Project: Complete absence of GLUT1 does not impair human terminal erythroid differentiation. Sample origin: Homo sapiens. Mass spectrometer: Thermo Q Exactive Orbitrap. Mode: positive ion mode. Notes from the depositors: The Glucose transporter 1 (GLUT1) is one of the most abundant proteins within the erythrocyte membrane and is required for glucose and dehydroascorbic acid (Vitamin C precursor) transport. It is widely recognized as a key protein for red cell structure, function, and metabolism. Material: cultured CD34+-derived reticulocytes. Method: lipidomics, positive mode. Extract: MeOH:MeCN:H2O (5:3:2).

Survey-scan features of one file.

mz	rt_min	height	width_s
305.157	0.26	4.1e6	5
349.183	0.26	3.8e6	5
238.880	0.26	3.5e6	3
261.130	0.26	3.3e6	5
252.857	0.26	2.9e6	5
222.906	0.26	2.6e6	5
217.104	0.26	2.4e6	7
254.854	0.26	1.9e6	5
430.935	0.26	1.7e6	5
458.848	0.26	1.6e6	5
460.845	0.26	1.6e6	5
372.976	0.26	1.5e6	5
423.031	0.26	1.4e6	7
378.842	0.26	1.1e6	3
189.159	0.26	1.1e6	5
302.912	0.26	1.1e6	3
318.886	0.26	1.0e6	5
238.862	0.26	1.0e6	8
496.964	0.26	9.5e5	5
162.951	0.26	8.5e5	5
320.883	0.26	8.3e5	5
291.071	0.26	7.7e5	5
296.821	0.26	7.6e5	5
207.014	0.26	6.6e5	7
134.019	0.26	5.2e5	5
425.028	0.26	4.8e5	7
173.030	0.26	4.8e5	7
135.003	0.26	4.6e5	6
578.966	0.26	4.1e5	6
299.043	0.28	4.9e7	7
629.314	0.28	3.0e7	6
585.288	0.28	2.9e7	6
541.262	0.28	2.8e7	5
673.340	0.28	2.5e7	5
497.235	0.28	2.2e7	5
717.366	0.28	2.0e7	5
453.209	0.28	1.5e7	6
260.928	0.28	1.4e7	6
761.392	0.28	1.3e7	5
244.954	0.28	1.3e7	6
